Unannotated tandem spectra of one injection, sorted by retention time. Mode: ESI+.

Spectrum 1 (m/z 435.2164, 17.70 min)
++++, above 70% of base peak: [403.2409]
+++, 30-70%: [82.9443 129.9847 321.1650]
++, 10-30%: [90.9767 126.0512 133.0833 155.1400 183.1011 237.1065 253.1417 266.9746 277.1386 300.8832 305.1771 332.2545 335.1852]
+, below 10%: [130.1618 183.1414 191.0983 235.1286 254.8970]

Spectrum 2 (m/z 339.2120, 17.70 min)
++++, above 70% of base peak: [307.1871]
+++, 30-70%: [248.8801 308.2178 323.1718 339.2136]
++, 10-30%: [119.0830 191.2184 197.0103 256.0681 279.1507 305.2124 307.1143 321.1949 324.2859]
+, below 10%: [171.1640 186.9124 268.2223 294.9159 321.7596 321.9524 323.2396]

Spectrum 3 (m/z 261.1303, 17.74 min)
++++, above 70% of base peak: [261.1310]
++, 10-30%: [131.0343]
+, below 10%: [80.9490 85.1087 99.0408 100.9686 129.0212 177.0854 189.0815 190.9031 197.0474 214.2139]

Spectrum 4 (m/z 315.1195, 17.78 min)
++++, above 70% of base peak: [254.2453]
+++, 30-70%: [118.0504]
++, 10-30%: [80.9469 83.0851 96.0426 140.0415 173.1305 185.0201 255.2408 256.2616 269.1501 271.1078 273.2955 315.1177]
+, below 10%: [123.9930 144.8346 185.0464 255.0316 256.1343 264.8209 296.0761 298.2710]

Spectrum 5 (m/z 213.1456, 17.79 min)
++++, above 70% of base peak: [84.0806 125.1275]
+++, 30-70%: [64.9741 142.0847 187.0302 198.1851]
++, 10-30%: [142.1550]
+, below 10%: [84.1060 142.1674 187.0940]

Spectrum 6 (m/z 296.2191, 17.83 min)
++++, above 70% of base peak: [296.2192]
++, 10-30%: [81.0322 108.0527 141.0539 183.9915 264.2018]
+, below 10%: [81.0586 108.0938 125.0924 168.1002 168.1364 177.0546 178.1201 184.0355 225.0773 240.1070 241.2066 252.9089 256.1775 265.1932 267.1111 279.1872]

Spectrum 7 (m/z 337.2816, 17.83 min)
++++, above 70% of base peak: [337.2831]
+++, 30-70%: [307.1866]
++, 10-30%: [71.0478 80.9466 90.9741 113.0956 126.0521 153.0899 200.1980 246.8253 265.1104 275.1612 297.0465 305.2073 308.1882 321.2001]
+, below 10%: [80.9645 111.0760 126.0771 135.0025 155.1400 200.2438]

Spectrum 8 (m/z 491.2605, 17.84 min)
++++, above 70% of base peak: [491.2582]
+++, 30-70%: [288.9213]
++, 10-30%: [408.1622 443.7944 447.2603]
+, below 10%: [80.9452 90.9770 118.9946 127.0751 220.9323 224.2216 266.7985 266.8982 287.8873 387.0063 388.0540 426.2198 427.8212 437.2339 449.1999 460.8082 460.8320]

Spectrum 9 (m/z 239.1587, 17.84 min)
++++, above 70% of base peak: [97.0299 109.1024 113.0138 132.8695 134.0832]
+++, 30-70%: [83.0089 95.0839 96.0877 167.9142 210.8047]
++, 10-30%: [69.0686 84.9587 96.1001 132.8928 177.0926 206.9883 223.9604 224.8672]
+, below 10%: [109.1448 113.0444 132.9152 167.9519]

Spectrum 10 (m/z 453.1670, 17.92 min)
++++, above 70% of base peak: [453.1671]
+, below 10%: [101.0591 191.0703 205.7792 233.9109 237.1212 307.1241 335.1763 372.8181 393.2189 408.2472 451.0353]

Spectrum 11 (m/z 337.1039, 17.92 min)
++++, above 70% of base peak: [337.1039]
+++, 30-70%: [124.1156 307.1853]
++, 10-30%: [91.0517 95.0839 97.9916 124.9919 136.0519 186.2176 207.0632 235.1298 269.0288 305.1656]
+, below 10%: [77.0760 98.0282 122.9531 125.0920 138.0462 273.1378 279.1170 295.1558 319.1538]

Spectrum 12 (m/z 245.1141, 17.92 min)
++++, above 70% of base peak: [73.0283]
+++, 30-70%: [116.9998 168.1014]
++, 10-30%: [153.1414]
+, below 10%: [117.0277 186.2242]

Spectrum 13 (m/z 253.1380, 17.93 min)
++++, above 70% of base peak: [72.0435 84.9592 93.9740]
+++, 30-70%: [135.0784 176.0704 229.0706 253.1351]
++, 10-30%: [101.8741 186.9089 195.1741]
+, below 10%: [72.0847 85.0117 94.0003 94.0280 135.0977 205.9136]

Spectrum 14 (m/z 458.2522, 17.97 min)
++++, above 70% of base peak: [119.0848]
++, 10-30%: [120.0889 135.0784]
+, below 10%: [69.0320 75.0439 81.0329 93.0695 96.9209 99.0433 106.9506 146.1052 158.0869 231.1381 316.9728 341.9808 373.1915 382.2747 414.1974 415.2100 417.1735 425.2363 441.2554]

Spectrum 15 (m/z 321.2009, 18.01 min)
++++, above 70% of base peak: [321.2021]
++, 10-30%: [175.0413 265.1791]
+, below 10%: [137.9841 150.9910 175.0817 181.0843 185.0379 185.8872 220.0453 238.9212 241.8459 242.9803 265.2226 265.2550 277.0877 279.1639 303.2003 306.7606]

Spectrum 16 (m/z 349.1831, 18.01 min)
++++, above 70% of base peak: [349.1824]
++, 10-30%: [96.0807 180.9736 264.1562]
+, below 10%: [95.0877 136.0619 137.0679 152.9044 155.1914 181.0198 212.9823 261.9344]

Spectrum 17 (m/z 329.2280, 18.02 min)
++++, above 70% of base peak: [329.2283]
++, 10-30%: [71.0841 72.0822 101.0608 171.0335]
+, below 10%: [101.1003 158.9832 159.0249 186.9108 244.8956 257.1528 286.9347 294.2650 297.1637 298.3321 299.2702 299.3067 304.1992 319.7338 321.6902 322.1646]

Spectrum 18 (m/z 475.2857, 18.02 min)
++++, above 70% of base peak: [475.2864]
+++, 30-70%: [60.0801]
++, 10-30%: [76.9948 90.9748 135.0009 204.9527 221.0930 278.8932 360.9765 426.7513]
+, below 10%: [97.0239 121.0991 158.9588 213.1046 230.8908 275.1199 279.1548 288.9172 290.9287 390.2746 421.1875 443.2726]

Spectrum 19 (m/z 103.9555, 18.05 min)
++++, above 70% of base peak: [65.0368 77.0386]
+++, 30-70%: [65.9391]
++, 10-30%: [60.9857]
+, below 10%: [65.0681 65.9560 65.9869 77.0684 91.0794]

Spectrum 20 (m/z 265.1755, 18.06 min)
++++, above 70% of base peak: [136.0709 235.1466]
+++, 30-70%: [82.0714 91.0521 100.0862 109.0654 181.0822 189.1615 209.1106 234.0378]
++, 10-30%: [81.0684 83.0882 155.9541]
+, below 10%: [100.1219 136.1146 209.1524 234.0829 235.2142 251.2455]

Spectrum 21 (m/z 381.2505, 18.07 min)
++++, above 70% of base peak: [162.0511 247.2006 281.0520 329.2435]
+++, 30-70%: [210.0628 229.0859 263.7217 318.3475 339.2370 352.1694]
++, 10-30%: [209.2638 221.2094 221.2219 248.8908 275.1235 310.7721]
+, below 10%: [130.1212 366.3661 366.4135]

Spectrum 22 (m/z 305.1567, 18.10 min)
++++, above 70% of base peak: [305.1562]
+, below 10%: [90.9746 91.0529 91.1191 92.0578 121.1008 122.0756 145.9127 160.9914 212.2341 225.8910 233.1446 233.9035 244.2191 287.0237]

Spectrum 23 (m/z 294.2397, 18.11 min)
++++, above 70% of base peak: [90.9746 294.2380]
+++, 30-70%: [123.0399]
++, 10-30%: [81.0694 82.9430 126.0535 165.0519 193.9675 221.1731 250.2455]
+, below 10%: [91.0662 211.9026 221.2140 233.8928 292.0511]

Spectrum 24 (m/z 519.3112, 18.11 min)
++++, above 70% of base peak: [519.3084]
+++, 30-70%: [80.9468]
++, 10-30%: [111.0036 156.8967 164.1120 223.9211 235.1284 318.1349 350.2355 386.8368 401.3453 409.8120 441.7406 453.1819 462.2838 462.9419 469.8070]
+, below 10%: [64.9764 192.0941 194.0915 320.9480 327.9266]

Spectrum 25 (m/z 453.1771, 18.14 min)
++++, above 70% of base peak: [121.0636 129.0526 305.0892 417.9866]
+++, 30-70%: [79.0549 80.9462 135.0787 239.1577 247.1294 319.1754 364.3228]
++, 10-30%: [148.1443 260.2135 294.2891 323.9950 385.2291 388.0264 394.2293 404.1807 407.8195 409.1580 439.3321]

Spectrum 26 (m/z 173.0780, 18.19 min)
++++, above 70% of base peak: [146.0822]
+++, 30-70%: [65.0390 72.9361 88.0730 98.9816 158.0946]
++, 10-30%: [101.9397 132.9686]
+, below 10%: [65.0604 72.9736 72.9944 88.1125 91.0499 99.0110 123.0459 146.1373]

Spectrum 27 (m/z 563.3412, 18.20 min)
++++, above 70% of base peak: [563.3480]
++, 10-30%: [305.2412 309.1336 374.8898]
+, below 10%: [100.0495 202.9958 226.9562 291.9007 294.9282 297.3409 297.7246 343.1270 361.0648 431.7726 434.8126 447.2614 452.0984 463.1858 473.2681 492.3084 497.0535 503.7015]

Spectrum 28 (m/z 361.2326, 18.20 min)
++++, above 70% of base peak: [90.9762]
+++, 30-70%: [361.2287]
++, 10-30%: [124.9472 133.1001 157.1187 233.1529]
+, below 10%: [61.9965 80.9460 82.0624 158.9609 177.1143 202.9489 247.7178 259.1669 308.3669 316.8664]

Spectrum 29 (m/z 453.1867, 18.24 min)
++++, above 70% of base peak: [453.1853]
+, below 10%: [72.0781 90.9747 139.0348 148.1212 181.0826 183.0094 254.2437 277.1492 293.1710 303.1183 303.1544 304.1269 306.1382 314.0453 341.0918 365.1599 377.1920 377.8578 383.2635 419.1392 436.2310]

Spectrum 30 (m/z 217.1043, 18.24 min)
++++, above 70% of base peak: [217.1028]
+++, 30-70%: [72.0424 100.1107 120.0460 147.0895 154.9427 170.1000]
+, below 10%: [72.0808 120.0890 147.1403 154.9928 170.1323]

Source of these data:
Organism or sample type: Homo sapiens
Acquired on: 6540 Q-TOF LC/MS
Material: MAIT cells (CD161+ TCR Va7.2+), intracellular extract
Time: 16 h
Treatment: anti-CD3/CD28 antibodies
Data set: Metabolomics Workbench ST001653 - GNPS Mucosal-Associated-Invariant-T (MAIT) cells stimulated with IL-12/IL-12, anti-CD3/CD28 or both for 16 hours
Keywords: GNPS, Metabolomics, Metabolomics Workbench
